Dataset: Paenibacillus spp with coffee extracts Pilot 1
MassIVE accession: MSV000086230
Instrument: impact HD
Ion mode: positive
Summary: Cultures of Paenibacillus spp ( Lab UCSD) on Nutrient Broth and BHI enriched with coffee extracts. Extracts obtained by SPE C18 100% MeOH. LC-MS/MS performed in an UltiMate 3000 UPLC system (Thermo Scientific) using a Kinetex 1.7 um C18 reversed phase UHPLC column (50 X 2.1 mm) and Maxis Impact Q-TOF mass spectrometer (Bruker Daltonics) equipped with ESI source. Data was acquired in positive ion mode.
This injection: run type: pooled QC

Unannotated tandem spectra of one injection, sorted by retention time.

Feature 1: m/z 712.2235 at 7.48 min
strong (>30%): 695.2242 695.4758 709.4854 709.7375 709.9872 710.2398
medium (5-30%): 694.9747 695.7289 695.9812 696.2308 709.2339 710.4875
weak (<5%): 214.9498 240.9500 708.9789 709.6724 709.8682 710.0793

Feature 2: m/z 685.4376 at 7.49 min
strong (>30%): 685.4379
weak (<5%): 107.9402 172.9602 176.0454 184.8686 186.9763 214.9505 230.9231 240.9502 254.9689 268.9857 519.2622 520.2626 683.4370

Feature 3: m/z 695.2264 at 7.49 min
strong (>30%): 695.2253
weak (<5%): 172.9604 175.1133 214.9497 228.9657 254.9698 380.2390 409.2577 438.2851 438.7862 467.3036 525.8513 554.3763 583.3889 612.9103 680.4639 680.7178 692.4634

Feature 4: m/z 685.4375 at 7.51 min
strong (>30%): 685.4376
weak (<5%): 64.9422 90.9476 104.9628 176.0471 186.9762 200.9313 214.9499 240.9495 519.2613 647.3544

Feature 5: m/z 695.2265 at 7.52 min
strong (>30%): 695.2252
weak (<5%): 186.9770 228.9697 254.9690 409.2606 435.2774 438.2838 467.3061 496.3292 525.8428 554.3787 554.8736 583.3903 583.8904 612.4108 641.4297 680.7118 693.4734

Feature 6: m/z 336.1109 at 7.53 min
strong (>30%): 104.9634 336.1103
medium (5-30%): 90.9474 172.9605 184.8689 308.0752
weak (<5%): 186.9784

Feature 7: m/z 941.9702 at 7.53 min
strong (>30%): 918.9760 919.3059 919.6427 919.9743 938.3195 938.6560 938.9938 939.3211
medium (5-30%): 240.9547 278.1782 919.3985 920.3089 920.6393 927.3960 937.9832 939.6547 939.9930
weak (<5%): 927.6395

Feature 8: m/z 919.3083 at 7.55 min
strong (>30%): 919.3076
weak (<5%): 254.9686 351.2193 409.2607 438.2847 438.7799 467.3017 496.3268 496.8232 525.8499 554.3698 583.3868 583.8929 612.4167 641.9464 670.4625 881.8556 899.9583

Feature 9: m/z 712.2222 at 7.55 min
strong (>30%): 694.9769 695.2263 695.4778 709.4855 709.7369 709.9845 710.2367
medium (5-30%): 695.7264 695.9792 696.2274 708.9808 709.2329 710.4857
weak (<5%): 240.9516 254.9686 608.3917 709.6089 710.0767

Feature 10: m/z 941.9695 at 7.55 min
strong (>30%): 918.9744 919.3087 919.6389 919.9800 938.3215 938.6530 938.9889 939.3185
medium (5-30%): 278.1806 920.3113 920.6440 920.9821 927.4116 937.9940 939.6563 939.9911
weak (<5%): 240.9518 927.6609

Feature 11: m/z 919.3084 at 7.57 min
strong (>30%): 919.3086
weak (<5%): 117.0654 157.0985 254.9701 380.2358 409.2583 438.2839 467.3088 467.8042 496.3272 525.3533 583.3865 612.4127 612.9116 641.4326 641.9370 670.4572 899.9557

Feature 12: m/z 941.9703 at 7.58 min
strong (>30%): 918.9719 919.3047 919.6437 919.9749 938.3195 938.6533 938.9910 939.3265
medium (5-30%): 278.1809 920.3193 920.6547 920.9776 937.9858 939.6589 939.9853
weak (<5%): 90.9508 240.9503 913.1389

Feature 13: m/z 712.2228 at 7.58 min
strong (>30%): 694.9750 695.2264 695.4752 709.4860 709.7362 709.9855 710.2386
medium (5-30%): 695.7256 695.9818 708.9839 709.2355 710.4912
weak (<5%): 104.9637 240.9521 254.9692 664.4572 696.2316 710.0686

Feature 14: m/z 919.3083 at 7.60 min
strong (>30%): 919.3098
weak (<5%): 117.0644 233.1606 254.9686 409.2617 438.2812 438.7816 467.3062 467.8084 496.3233 525.3486 525.8581 554.3704 554.8704 612.4147 613.4200 641.4329 670.4569

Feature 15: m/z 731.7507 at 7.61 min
strong (>30%): 687.4417 694.9799 695.2257 695.4760 709.7358 731.7498
medium (5-30%): 194.9830 214.9473 228.9682 254.9721 519.2580 688.4482 695.7390 695.9747 709.4893 709.9836 710.2328 710.4880

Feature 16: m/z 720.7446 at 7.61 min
strong (>30%): 685.4382 720.7426
medium (5-30%): 172.9607 186.9786 200.9324 214.9499 228.9635 240.9515 254.9686 519.2618 686.4407 705.9835 706.4815 706.7376 717.4742
weak (<5%): 655.2429 709.7451 709.9900

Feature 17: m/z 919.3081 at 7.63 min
strong (>30%): 919.3086
weak (<5%): 157.0992 186.9759 409.2599 409.7658 438.2847 467.3019 467.8087 525.3473 554.3668 554.8743 612.4194 670.4542 699.4678 738.5055 758.5118 874.5860 881.6044

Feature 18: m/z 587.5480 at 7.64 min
strong (>30%): 587.5470
medium (5-30%): 519.2587 520.2607
weak (<5%): 80.9166 90.9477 104.9647 120.9634 166.9879 172.9604 175.0163 176.0482 176.9892 184.8683 186.9738 214.9534 254.9652 521.2596 585.5308

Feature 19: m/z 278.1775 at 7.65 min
strong (>30%): 91.0240 105.0411 117.0432 155.0624 178.0563 179.0645 191.0654 203.0677 205.0821 218.0920 233.1165 278.1755
medium (5-30%): 115.0264 129.0444 192.0706 193.0826 204.0744 219.0947

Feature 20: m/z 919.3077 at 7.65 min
strong (>30%): 919.3054
weak (<5%): 254.9680 268.9874 409.2605 438.2821 467.2975 467.8026 496.3258 496.8211 525.3504 525.8470 554.3671 612.4141 612.9275 613.4138 641.4357 699.4788 900.2746

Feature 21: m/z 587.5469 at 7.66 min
strong (>30%): 587.5479
medium (5-30%): 519.2577 520.2625
weak (<5%): 90.9467 104.9641 128.9276 132.9613 162.9740 172.9597 176.0448 184.8695 214.9524 240.9552 320.8518 521.2755 585.5283

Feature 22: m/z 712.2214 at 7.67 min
strong (>30%): 695.2271 695.4758 709.4842 709.7349 709.9857 710.2385
medium (5-30%): 694.9741 695.7281 695.9774 708.9814 709.2322 710.4876
weak (<5%): 172.9587 240.9525 254.9677 647.3610 696.2253 709.1745

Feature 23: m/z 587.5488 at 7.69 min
strong (>30%): 587.5479
medium (5-30%): 519.2560 520.2618
weak (<5%): 104.9659 172.9587 175.0126 176.0445 176.9933 186.9771 214.9514 318.9956 519.1801 521.2672 584.3955 585.5242

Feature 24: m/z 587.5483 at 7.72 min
strong (>30%): 519.2590 587.5471
medium (5-30%): 520.2580
weak (<5%): 90.9459 104.9631 158.9401 172.9599 175.0147 176.0440 184.8700 186.9773 205.0301 214.9506 278.1764 371.1538 521.2656 585.5339

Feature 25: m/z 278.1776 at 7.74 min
strong (>30%): 91.0237 105.0415 117.0434 155.0637 178.0577 179.0656 191.0665 203.0670 204.0752 205.0821 218.0914 233.1167
medium (5-30%): 129.0454 141.0462 192.0726 193.0807 217.0861 278.1763

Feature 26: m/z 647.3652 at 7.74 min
strong (>30%): 647.3635
weak (<5%): 104.9641 172.9584 176.0459 176.9912 184.8721 186.9760 209.9282 214.9531 240.9536 254.9674 268.9854 336.1177 513.0020 519.2734 608.4223 612.4073 645.3572

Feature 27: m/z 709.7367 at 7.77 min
strong (>30%): 695.2245 695.4764 709.7348
medium (5-30%): 694.9755 695.7316 695.9799 706.2368 706.4809 706.7321
weak (<5%): 435.2820 438.2807 525.3484 551.3253 583.3863 607.3890 663.4517 664.4603 706.9926

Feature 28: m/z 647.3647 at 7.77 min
strong (>30%): 647.3646
weak (<5%): 64.9442 104.9636 158.9462 162.0285 172.9603 176.0464 184.8704 186.9765 214.9504 254.9706 266.8737 359.2085 519.2518 587.5535 608.4276 609.4146 645.4730

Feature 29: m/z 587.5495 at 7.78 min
strong (>30%): 519.2587 587.5475
medium (5-30%): 104.9622 186.9763 520.2606
weak (<5%): 64.9438 172.9593 176.0466 176.9930 214.9471 497.2704 521.2655 585.4437 585.5345

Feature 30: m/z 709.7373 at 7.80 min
strong (>30%): 695.2260 695.4756 709.7355
medium (5-30%): 607.3862 663.4583 694.9739 695.7295 695.9802 706.2280 706.4791 706.7349
weak (<5%): 240.9502 254.9675 495.2623 551.3282 554.3749 608.3918 706.9860
